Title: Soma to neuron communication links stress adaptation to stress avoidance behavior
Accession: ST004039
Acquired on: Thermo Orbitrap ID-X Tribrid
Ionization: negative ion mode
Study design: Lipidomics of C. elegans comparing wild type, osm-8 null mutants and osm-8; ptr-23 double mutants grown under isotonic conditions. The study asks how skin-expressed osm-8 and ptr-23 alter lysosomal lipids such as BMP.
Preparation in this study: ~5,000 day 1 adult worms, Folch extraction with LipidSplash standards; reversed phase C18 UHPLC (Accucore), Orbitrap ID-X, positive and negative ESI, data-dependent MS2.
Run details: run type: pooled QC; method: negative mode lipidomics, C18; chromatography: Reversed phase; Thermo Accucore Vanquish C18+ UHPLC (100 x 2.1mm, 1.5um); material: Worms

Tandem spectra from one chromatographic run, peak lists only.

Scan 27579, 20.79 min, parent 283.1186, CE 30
large (50-100%)	283.2641
small (0-15%)	282.2521, 283.1983

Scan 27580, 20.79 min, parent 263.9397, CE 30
large (50-100%)	92.9177, 100.5065, 153.9675, 161.4195, 175.8706

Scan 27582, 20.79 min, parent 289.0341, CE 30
large (50-100%)	59.0138
medium (15-50%)	228.9749
small (0-15%)	60.0171, 186.9649, 204.9748

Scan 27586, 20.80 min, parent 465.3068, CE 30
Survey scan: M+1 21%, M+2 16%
large (50-100%)	59.0138
medium (15-50%)	405.2888
small (0-15%)	70.4605, 95.4125, 104.1795, 113.1600, 145.4305, 373.9297

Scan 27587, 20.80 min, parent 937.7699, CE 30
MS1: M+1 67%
large (50-100%)	154.5620, 255.2334, 685.0828
medium (15-50%)	99.1818, 187.6761, 189.8700

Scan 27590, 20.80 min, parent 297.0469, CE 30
large (50-100%)	297.0474
medium (15-50%)	74.8866

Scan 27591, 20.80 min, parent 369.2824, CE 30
large (50-100%)	59.0138
medium (15-50%)	52.8786, 53.4068, 59.4999, 64.1549, 79.5947, 321.1410

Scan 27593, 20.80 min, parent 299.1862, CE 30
large (50-100%)	59.0140, 217.0033, 299.1894
medium (15-50%)	66.0909, 87.0082

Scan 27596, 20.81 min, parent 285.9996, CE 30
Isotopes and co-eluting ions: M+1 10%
large (50-100%)	59.0138
small (0-15%)	225.9807, 243.8172, 280.8684

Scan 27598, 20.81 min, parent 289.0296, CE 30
large (50-100%)	59.0138
medium (15-50%)	228.9748
small (0-15%)	60.0171, 186.9645, 204.9745

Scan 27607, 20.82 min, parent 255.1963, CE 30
large (50-100%)	255.1985
medium (15-50%)	173.0458

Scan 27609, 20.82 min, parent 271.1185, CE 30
large (50-100%)	59.0139, 271.1190

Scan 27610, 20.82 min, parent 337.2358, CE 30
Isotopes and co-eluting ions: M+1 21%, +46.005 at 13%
large (50-100%)	255.2314
medium (15-50%)	106.8014, 154.2512, 290.0899

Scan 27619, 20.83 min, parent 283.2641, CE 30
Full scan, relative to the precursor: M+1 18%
large (50-100%)	283.2642
small (0-15%)	283.1979, 283.3299, 283.3462

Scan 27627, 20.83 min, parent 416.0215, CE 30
large (50-100%)	59.0139
medium (15-50%)	56.0385, 143.0703, 257.9530

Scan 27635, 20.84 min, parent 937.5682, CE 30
large (50-100%)	451.3120, 493.0719, 583.4121, 693.9870

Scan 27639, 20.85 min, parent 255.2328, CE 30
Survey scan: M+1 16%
large (50-100%)	255.2327
small (0-15%)	173.0455

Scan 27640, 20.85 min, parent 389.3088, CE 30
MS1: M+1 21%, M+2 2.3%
large (50-100%)	59.0138

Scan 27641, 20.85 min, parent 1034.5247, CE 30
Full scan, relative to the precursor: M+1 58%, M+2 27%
large (50-100%)	124.1557, 126.7805, 150.4080, 158.9751, 246.4114
medium (15-50%)	107.6022, 143.7404, 391.9356

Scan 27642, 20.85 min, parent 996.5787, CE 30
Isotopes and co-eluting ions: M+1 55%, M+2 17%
large (50-100%)	121.0292
small (0-15%)	312.1882, 381.9654, 715.5594

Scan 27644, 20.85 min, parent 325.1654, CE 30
large (50-100%)	62.9442, 171.9423, 225.1495, 325.1680

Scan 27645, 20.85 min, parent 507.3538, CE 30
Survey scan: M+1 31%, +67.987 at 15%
large (50-100%)	59.0139
medium (15-50%)	64.1053, 71.5436, 72.2790, 106.6238, 139.4699, 405.2909, 470.9091

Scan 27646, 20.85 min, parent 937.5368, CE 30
large (50-100%)	173.4295, 206.3235, 212.8871, 829.0871

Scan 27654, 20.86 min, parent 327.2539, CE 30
large (50-100%)	327.2567
medium (15-50%)	70.0513, 154.9124, 197.1116, 246.1103

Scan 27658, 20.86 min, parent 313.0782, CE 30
large (50-100%)	91.0219
small (0-15%)	59.0138, 181.1049, 297.0457

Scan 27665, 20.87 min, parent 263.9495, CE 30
large (50-100%)	62.4403, 116.6862, 254.2780

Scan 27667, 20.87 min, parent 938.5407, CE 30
large (50-100%)	188.0468, 206.1100, 212.1775, 273.0008, 511.2960, 762.7870

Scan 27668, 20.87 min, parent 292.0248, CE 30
large (50-100%)	59.0140, 248.2033
medium (15-50%)	70.7848, 71.1869, 72.2667, 79.3385, 79.4260, 79.5435, 102.8059, 123.6749, 193.1606, 199.4865

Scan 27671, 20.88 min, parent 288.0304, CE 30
large (50-100%)	59.0139
medium (15-50%)	203.9729, 227.9730
small (0-15%)	228.9807

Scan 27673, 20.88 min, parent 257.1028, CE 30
large (50-100%)	256.2359
medium (15-50%)	257.1399, 257.2419
small (0-15%)	257.1067, 257.2113

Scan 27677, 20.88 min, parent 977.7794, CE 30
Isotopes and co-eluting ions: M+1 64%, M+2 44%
large (50-100%)	216.4767, 350.3589, 599.5949

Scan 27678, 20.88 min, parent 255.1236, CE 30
large (50-100%)	255.2326
small (0-15%)	255.1624, 255.1989

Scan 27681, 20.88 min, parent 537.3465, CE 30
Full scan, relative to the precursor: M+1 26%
large (50-100%)	59.0139, 82.9910, 135.8985, 194.1834, 380.4583, 477.3262
medium (15-50%)	146.9264

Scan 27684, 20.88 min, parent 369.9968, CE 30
large (50-100%)	59.0139
medium (15-50%)	51.0212, 53.0443, 202.2373, 277.2019

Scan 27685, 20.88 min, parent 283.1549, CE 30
large (50-100%)	283.2642
small (0-15%)	283.1981

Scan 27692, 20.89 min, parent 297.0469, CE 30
large (50-100%)	197.0223, 201.9064, 297.0483
medium (15-50%)	211.0493

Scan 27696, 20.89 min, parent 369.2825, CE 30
large (50-100%)	59.0139, 369.2852
medium (15-50%)	80.0500, 108.0910, 141.0179, 181.8890, 188.2341

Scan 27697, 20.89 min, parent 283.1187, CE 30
large (50-100%)	283.2642
small (0-15%)	282.2527

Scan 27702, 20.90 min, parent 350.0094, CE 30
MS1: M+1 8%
large (50-100%)	121.0295
medium (15-50%)	59.0141
small (0-15%)	128.2943, 331.0636

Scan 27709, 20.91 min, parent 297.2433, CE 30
large (50-100%)	297.2440
small (0-15%)	118.1521

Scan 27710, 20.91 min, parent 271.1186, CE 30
large (50-100%)	52.0670, 271.1188

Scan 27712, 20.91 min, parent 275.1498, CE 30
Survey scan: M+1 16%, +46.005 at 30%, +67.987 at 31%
large (50-100%)	59.0140
medium (15-50%)	95.9894, 117.1245

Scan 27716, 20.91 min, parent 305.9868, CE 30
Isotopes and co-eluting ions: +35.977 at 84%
large (50-100%)	59.0139
medium (15-50%)	51.8184, 93.9340, 115.7350

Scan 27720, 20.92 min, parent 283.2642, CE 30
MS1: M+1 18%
large (50-100%)	283.2642
small (0-15%)	283.1986, 283.3300, 283.3463

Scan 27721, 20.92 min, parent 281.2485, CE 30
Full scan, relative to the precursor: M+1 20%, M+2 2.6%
large (50-100%)	281.2485
small (0-15%)	51.8951

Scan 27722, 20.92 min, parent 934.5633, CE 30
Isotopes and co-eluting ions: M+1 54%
large (50-100%)	119.7635, 814.9932

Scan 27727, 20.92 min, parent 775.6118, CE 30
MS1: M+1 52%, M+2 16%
large (50-100%)	715.5836
medium (15-50%)	140.9852, 177.0996, 328.2562

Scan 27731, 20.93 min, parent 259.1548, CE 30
large (50-100%)	59.0138, 87.0087, 121.0296, 259.1521

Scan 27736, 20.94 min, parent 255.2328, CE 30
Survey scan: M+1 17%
large (50-100%)	255.2328
small (0-15%)	173.0454

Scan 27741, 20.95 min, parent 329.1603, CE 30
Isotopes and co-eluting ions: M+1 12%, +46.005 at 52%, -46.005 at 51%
large (50-100%)	52.0227, 59.0139, 87.0084, 143.0717, 164.1657, 329.1635
medium (15-50%)	55.0845

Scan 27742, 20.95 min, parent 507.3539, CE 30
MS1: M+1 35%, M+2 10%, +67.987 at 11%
large (50-100%)	59.0139
medium (15-50%)	74.0591, 79.3931, 79.7744, 83.3711, 93.6400, 152.1797
